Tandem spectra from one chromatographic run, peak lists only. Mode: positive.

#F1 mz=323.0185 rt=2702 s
251.0339	17
295.0237	24
304.0241	100
305.0275	27
323.0187	18

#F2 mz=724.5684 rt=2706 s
220.7711	4
228.2284	4
241.0690	4
318.2152	4
414.4175	3
441.2833	4
443.4152	5
505.1015	11
506.1064	25
507.2687	4
523.1138	38
524.1171	100
615.0443	4
631.1530	5
679.4041	5
685.2445	5
706.2047	9

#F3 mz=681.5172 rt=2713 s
209.1652	5
210.1493	2
210.1685	3
226.1917	2
326.2808	3
327.2842	3
336.2286	7
337.2319	7
435.3338	12
436.3372	22
437.3206	3
437.3372	2
452.3602	3
453.3640	7
454.3469	4
553.4522	4
563.4000	5
570.4792	3
644.4949	7
662.5054	100
663.5085	28
681.5184	48

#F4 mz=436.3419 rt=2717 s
182.1539	3
209.1649	21
210.1489	21
210.1683	5
211.1521	4
226.1914	44
227.1949	12
228.1594	5
309.2537	4
326.2807	3
335.2442	5
336.2281	100
337.2315	42
417.3223	31
418.3254	19

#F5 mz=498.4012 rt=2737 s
216.1240	10
284.1875	3
284.6844	7
291.1949	12
391.7449	100
404.7538	3
432.7846	5
452.9934	4
453.3478	5
469.0447	2
470.0425	4
480.0727	4
481.1064	5
485.2892	2
488.8827	5

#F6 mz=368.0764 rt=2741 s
120.0236	3
210.1490	2
336.2281	18
337.2124	22
350.0661	70
351.0693	100
359.2148	3

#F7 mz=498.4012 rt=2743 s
216.1240	17
284.6844	7
291.1949	8
291.6967	3
298.2019	5
371.7300	2
391.7451	100
392.2469	45
392.7483	11
404.7516	2
432.7829	5
433.2857	3
481.1046	3
485.2875	3

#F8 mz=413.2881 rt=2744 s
331.7460	7
337.2118	2
340.7514	13
355.2227	2
368.0765	19
377.1131	3
395.0663	27
395.1241	22
395.2779	26
396.0697	6
404.2830	100

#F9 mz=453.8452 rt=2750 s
209.1649	12
210.1489	4
226.1914	5
336.2281	12
417.3224	3
435.3329	100
436.3364	4
444.3380	10
444.8396	4

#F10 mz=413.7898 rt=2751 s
323.0814	4
331.7462	4
337.2126	2
340.7514	11
341.0922	4
341.2530	2
355.2231	2
377.1131	3
395.0664	61
395.1245	17
395.2779	21
395.7794	6
396.0697	16
404.2831	100
404.7848	21

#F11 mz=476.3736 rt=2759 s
120.0235	6
220.0146	3
227.1673	4
294.9082	3
368.0763	22
377.0926	5
384.0501	100
405.0889	5
408.0508	6
413.0760	5
431.0868	12
433.0857	3
449.0785	7
450.0611	14
457.9904	3
458.1347	15
458.3162	8
459.0999	14
465.8250	20
466.3235	9
466.8128	8
467.3210	21

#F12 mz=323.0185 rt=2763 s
223.0390	3
251.0340	29
295.0238	37
304.0241	100
305.0276	22
323.0187	37

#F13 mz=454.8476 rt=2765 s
209.1650	17
210.1489	24
210.1682	13
211.1522	11
226.1914	6
227.1755	8
277.2295	9
331.7557	6
336.2282	9
337.2127	18
337.2307	16
338.2157	14
340.7607	22
341.2623	13
381.3080	10
389.8109	7
390.3135	54
390.8151	40
436.3364	89
444.8399	98
445.3413	100
445.8429	8

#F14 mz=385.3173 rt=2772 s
120.0236	10
175.0025	9
193.1385	3
202.1074	2
210.0783	2
234.1778	8
313.0974	3
314.7130	4
334.7275	32
335.2291	10
335.7307	4
350.0665	6
353.2081	2
357.0590	11
357.0873	4
367.0921	10
368.0764	100

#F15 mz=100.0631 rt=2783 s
52.0745	5
59.0600	5
61.0445	4
72.0681	100
80.9512	4
85.9637	4
96.0223	6

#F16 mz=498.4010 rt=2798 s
216.1236	11
284.6843	10
291.1948	9
371.7256	3
391.7449	100
404.7520	3
432.7847	4
453.3457	7
470.0424	2
480.1297	6
480.9056	2
480.9904	4
481.0816	6
485.2899	3

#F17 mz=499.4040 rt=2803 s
216.1230	18
285.1854	3
291.1934	8
291.6953	4
298.2014	4
337.2108	3
382.2354	2
391.7433	100
392.2452	48
392.7461	8
404.7518	2
432.7827	5
433.2836	2
440.7740	2
480.9022	2
481.0861	3
481.3018	6
482.0598	4
485.2846	3

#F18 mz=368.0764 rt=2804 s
210.1488	3
323.0380	2
337.2122	36
350.0660	48
351.0693	100

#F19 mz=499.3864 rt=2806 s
216.1231	16
250.1541	3
291.1937	9
291.6951	4
298.2018	4
391.7437	100
392.2455	40
392.7477	8
404.7530	2
432.7824	6
433.2841	2
440.7744	3
480.9034	3
482.0608	4
485.2873	2

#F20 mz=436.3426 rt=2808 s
182.1540	5
209.1650	22
210.1489	38
210.1684	7
211.1521	6
226.1914	38
227.1752	5
227.1949	13
228.1594	6
309.2534	3
326.2807	3
335.2440	4
336.2281	100
337.2131	34
337.2311	48
417.3223	21
418.3253	22

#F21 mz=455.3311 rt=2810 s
182.1542	3
209.1650	29
210.1490	20
210.1683	21
211.1523	8
226.1915	7
227.1754	3
227.1949	6
228.1594	4
327.2795	5
336.2282	15
337.2143	9
337.2315	20
338.2165	4
338.2330	3
344.3094	2
418.3258	5
436.3366	100
437.3197	33
437.3394	32
445.3418	3
445.8421	5

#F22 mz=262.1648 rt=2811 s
69.0069	7
99.0987	8
99.9935	5
101.0558	6
104.8851	6
105.9518	6
109.0760	37
110.0794	13
112.9917	6
120.0237	37
143.0943	7
152.1142	6
165.8783	6
181.9509	100
185.1545	6
190.1245	7
201.1020	12
204.8824	7
219.8615	53
234.1243	21
245.8407	14
253.0837	23

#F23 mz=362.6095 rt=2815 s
108.0445	4
120.0236	9
201.1024	100
202.1057	9
239.8890	2
312.7146	2
316.8016	2
334.8117	2
352.2387	10
352.7402	3
353.1026	12

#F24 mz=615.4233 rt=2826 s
210.1492	3
211.1525	3
259.2019	2
337.2127	9
338.2161	13
339.2188	3
355.2236	4
356.2269	5
369.2390	8
370.2424	12
371.2447	2
436.3372	3
454.3480	6
455.3303	4
469.3468	4
564.3846	12
565.3873	5
578.4000	4
582.3951	20
583.3980	8
596.4103	100
597.4131	34

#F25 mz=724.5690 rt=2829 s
377.3676	2
396.8834	2
505.1055	12
506.1089	35
523.1158	45
524.1194	100
616.1742	12
631.1586	2
651.4050	4
705.5243	2
706.2034	5

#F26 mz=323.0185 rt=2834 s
223.0391	2
251.0340	24
295.0238	29
304.0241	100
305.0276	23
323.0187	28

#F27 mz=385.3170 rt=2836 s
120.0237	7
175.0026	6
210.0787	3
234.1780	7
313.0960	3
334.7275	19
335.2291	8
350.0668	8
353.2081	5
353.9684	4
357.0585	4
357.0866	3
367.0922	9
368.0766	100

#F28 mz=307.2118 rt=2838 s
120.0237	12
201.1022	10
235.0388	4
282.1938	25
282.6947	4
289.0193	8
290.0447	7
291.1988	53
291.7004	7
298.0840	7
298.2068	100
298.7084	12

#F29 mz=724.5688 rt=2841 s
188.2141	6
249.8542	5
300.7909	6
380.0149	6
506.1061	20
507.1089	29
523.1141	11
524.1167	63
525.1198	100
553.0447	7
579.1233	8
581.0135	6
584.8918	6
589.9318	7
612.8776	6
618.5375	6
667.1204	8
705.8546	9
707.4479	7
708.1276	8
710.0889	7

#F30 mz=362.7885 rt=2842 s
108.0444	3
120.0237	27
171.1252	4
193.0133	5
201.1023	100
202.1057	25
223.8204	3
239.8888	7
286.8039	4
290.7436	4
299.9383	3
316.7974	5
333.9532	5
334.8114	5
335.0669	5
335.1025	6
344.0939	3
345.0996	4
352.2388	20
352.7402	10
353.1044	6
354.2750	16

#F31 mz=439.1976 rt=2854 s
202.0499	18
265.0605	5
331.0711	4
366.0877	9
377.1128	5
393.8529	2
394.0821	12
394.1400	31
395.0665	8
411.8653	5
412.0933	100
421.0457	7
422.1136	70
422.1711	10

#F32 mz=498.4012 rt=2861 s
216.1238	13
284.6842	8
291.1942	14
298.2025	2
391.7447	100
404.7524	3
432.7837	4
453.3458	4
480.1299	4
481.1026	3
485.2870	3

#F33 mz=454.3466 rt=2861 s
209.1650	22
210.1490	7
226.1915	9
326.2803	2
336.2282	18
337.2315	3
343.3068	2
390.3128	2
417.3227	4
435.3331	100
436.3365	21
444.3381	5
444.8387	10
445.3395	3
454.3466	12

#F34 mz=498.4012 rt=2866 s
216.1236	15
285.1855	3
291.1940	10
291.6960	2
298.2024	4
337.2124	2
391.7443	100
392.2460	41
392.7469	7
404.7520	3
432.7829	5
481.3040	2
485.2873	3

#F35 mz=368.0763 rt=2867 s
210.1490	5
242.1749	3
337.2122	55
350.0660	78
351.0693	100

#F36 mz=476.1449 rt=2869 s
194.1933	4
233.8831	4
236.8068	4
311.6694	5
350.0653	6
368.0766	28
384.0505	100
385.0538	9
395.3932	4
396.3382	4
405.0868	15
406.0906	6
408.0517	6
432.0920	9
437.2355	4
449.0767	18
450.0597	18
450.0825	8
451.0654	6
459.0404	8
459.0990	23
459.1426	4

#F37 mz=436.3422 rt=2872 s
182.1540	2
209.1650	21
210.1490	21
210.1684	5
211.1524	4
226.1915	46
227.1949	14
228.1596	3
308.2698	2
309.2535	3
326.2805	3
335.2443	5
336.2282	100
337.2317	50
417.3225	33
418.3257	20

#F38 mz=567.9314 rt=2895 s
336.2279	2
435.3331	19
436.3366	22
437.3395	7
453.3438	82
454.3469	89
455.3498	30
549.4207	4
557.9237	28
558.4254	100
558.9262	10

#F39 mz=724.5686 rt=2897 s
204.0177	3
279.0969	4
292.1353	4
301.2321	3
320.1581	4
380.6565	3
390.0027	3
403.6984	3
442.9036	4
469.8666	4
505.1047	16
506.1082	42
508.5923	4
523.1155	40
524.1191	100
616.1771	15
627.6833	3
680.5598	4
688.3077	3
689.4143	5
696.5543	4
706.2055	8

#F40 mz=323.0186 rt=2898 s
251.0339	17
295.0237	23
304.0240	100
305.0275	24
323.0186	18

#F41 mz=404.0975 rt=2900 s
116.9873	4
120.0236	26
210.9277	4
242.2174	4
242.9012	4
263.7498	4
283.1290	4
299.0692	4
337.2110	7
338.2118	4
339.2175	16
340.2202	8
359.0594	11
370.2419	12
371.2444	100
372.2470	53
374.0155	4
376.1292	4
385.0820	6
385.2609	10
386.0679	22
395.2763	8

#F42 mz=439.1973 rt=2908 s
202.0499	15
265.0608	3
331.0715	2
366.0873	5
378.1170	2
394.0823	8
395.0663	23
395.1260	11
412.0932	61
413.0770	100
413.1175	2
422.1136	45
423.1168	10

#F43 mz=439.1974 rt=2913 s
120.0236	3
202.0499	18
265.0605	5
331.0713	3
366.0872	7
377.1131	30
394.0813	9
394.1399	100
395.0664	7
412.0931	83
422.1135	57
422.1711	7

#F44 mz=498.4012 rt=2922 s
201.1023	4
202.1069	4
216.1237	10
280.0322	2
284.6842	8
291.1944	9
297.0399	6
298.0439	7
387.0707	3
391.7445	100
405.0803	8
432.7842	3
453.3446	6
462.1174	3
470.0420	5
480.0716	2
480.1286	85
481.1031	2
481.3431	2
485.2866	2

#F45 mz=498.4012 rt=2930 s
216.1231	16
284.6843	3
285.1856	3
291.1938	8
291.6953	3
298.2012	4
391.7436	100
392.2454	41
392.7469	9
404.7519	2
432.7832	5
481.1296	12

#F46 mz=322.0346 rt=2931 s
251.0339	6
295.0237	8
303.0401	40
304.0240	100
322.0349	3

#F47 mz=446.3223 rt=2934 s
119.8598	6
120.0237	33
122.9034	6
123.1519	7
127.8695	7
136.0744	6
146.8396	7
149.8277	6
157.1983	6
197.9497	7
201.8300	6
211.8243	6
219.2657	8
225.1003	6
321.7192	7
374.4323	7
375.7751	7
401.7677	12
410.2784	7
429.0720	100
430.0744	16
431.0846	18

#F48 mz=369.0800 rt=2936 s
210.1490	8
227.1755	4
228.1596	5
242.1752	6
337.2123	100
350.0661	99
351.0694	63

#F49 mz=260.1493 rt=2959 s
100.0756	4
100.1120	13
101.1154	10
117.1387	2
209.1648	16
210.1682	100
211.1521	14
227.1753	9
228.1229	7
228.1788	53
243.1785	5

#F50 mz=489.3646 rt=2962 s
121.0624	3
126.0943	4
134.9457	3
144.8757	4
159.9329	3
178.9969	3
209.0221	3
275.2101	3
275.9229	4
281.9620	4
330.3391	3
399.2477	5
401.2646	100
402.2642	4
411.1220	5
443.0891	7
457.2564	5
471.0820	17
471.1524	4
471.2273	7
472.3548	16
473.4252	4

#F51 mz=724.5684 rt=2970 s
186.1038	6
238.1055	6
271.0457	6
350.3791	6
401.2546	6
417.9249	6
442.7659	5
478.1025	5
484.0395	6
487.2483	6
505.1032	23
506.1065	33
522.1453	6
523.1143	41
524.1172	100
616.1688	20
714.3400	6

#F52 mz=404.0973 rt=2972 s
120.0236	31
134.9648	5
136.0057	6
172.8464	5
198.8654	6
216.1365	5
253.0729	5
277.0573	5
280.2188	6
339.2184	6
341.1440	7
350.9985	5
351.8675	5
371.2442	100
372.2469	25
385.2597	6
386.0662	14
401.2590	9

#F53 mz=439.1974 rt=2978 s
202.0500	21
265.0609	7
331.0711	4
366.0876	9
377.1131	8
394.0822	12
394.1400	28
395.0665	9
411.0606	2
412.0935	100
422.1137	76
422.1713	7

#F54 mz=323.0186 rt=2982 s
251.0340	20
295.0238	25
304.0241	100
305.0276	24
323.0187	23

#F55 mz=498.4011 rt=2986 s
216.1228	9
291.1930	11
298.2017	2
391.7431	100
404.7505	3
409.0254	2
432.7809	4
453.3437	6
470.0394	5
480.1269	31
480.9017	2
481.1016	3
485.2850	3

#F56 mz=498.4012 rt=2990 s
216.1239	13
284.6840	6
285.1867	2
291.1946	6
298.2029	4
391.7447	100
392.2466	45
392.7477	10
404.7532	3
432.7833	3
433.2863	2
481.1316	4
485.2857	3

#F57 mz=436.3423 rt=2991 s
182.1539	2
209.1649	24
210.1489	25
210.1683	7
211.1523	6
226.1915	50
227.1949	15
228.1594	4
309.2541	3
326.2802	3
335.2443	7
336.2282	100
337.2315	53
417.3223	30
418.3254	25

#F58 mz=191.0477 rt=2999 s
84.9975	4
100.0983	3
105.1025	3
116.9871	10
116.9959	4
119.0115	5
120.0236	17
125.9258	3
129.9586	24
142.0164	4
144.9821	29
145.0271	13
145.9900	100
146.9556	3
147.0960	3
157.0213	3
160.8830	4
163.0375	8
164.0002	7
173.0964	4
175.0489	46
181.9036	3

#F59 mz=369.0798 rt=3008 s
210.1489	5
227.1756	2
228.1594	2
242.1751	4
322.0346	2
337.2123	60
350.0660	100
351.0694	62

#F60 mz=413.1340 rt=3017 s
120.0236	6
175.0027	17
279.0283	4
304.0233	4
305.1160	5
306.0751	5
323.0818	7
324.0846	7
341.0922	6
342.0767	9
342.0935	6
369.0799	13
378.1158	6
385.0819	3
386.0660	35
387.0688	4
395.0662	94
396.0686	100
396.1274	39
397.0561	14
404.2823	3
404.7822	3

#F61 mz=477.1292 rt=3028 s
150.9012	4
159.9668	4
175.0033	11
181.8364	4
220.0922	4
302.1050	16
329.9586	4
344.8572	4
360.7307	4
368.0765	26
377.0910	6
384.0506	60
405.0866	27
405.1264	5
406.0906	9
442.0752	85
449.0770	18
450.0607	25
451.0651	6
459.0966	28
459.1440	5
460.0855	100

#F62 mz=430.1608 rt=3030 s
120.0235	16
125.0899	4
198.2183	4
200.1936	4
208.9534	11
221.0536	4
223.2745	5
286.8750	4
318.9225	27
320.9191	55
341.0161	6
342.0175	17
359.9423	4
366.7076	4
368.0763	12
385.1030	100
396.4130	6
402.0606	14
412.0464	22
412.1299	18
413.0503	9
413.0768	28

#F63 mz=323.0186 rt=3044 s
251.0340	13
295.0238	16
304.0241	100
305.0276	24
323.0187	17

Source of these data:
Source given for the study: environmental samples
Instrument: LTQ Orbitrap Velos Pro
Preparation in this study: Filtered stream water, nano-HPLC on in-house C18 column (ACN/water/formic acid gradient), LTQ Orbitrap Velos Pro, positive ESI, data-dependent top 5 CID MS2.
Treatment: DBNPA biocide
Time: day 21
Microcosm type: biotic
Material: stream water
Setting: East Elk stream
Health: hydraulic fracturing unimpacted
Project: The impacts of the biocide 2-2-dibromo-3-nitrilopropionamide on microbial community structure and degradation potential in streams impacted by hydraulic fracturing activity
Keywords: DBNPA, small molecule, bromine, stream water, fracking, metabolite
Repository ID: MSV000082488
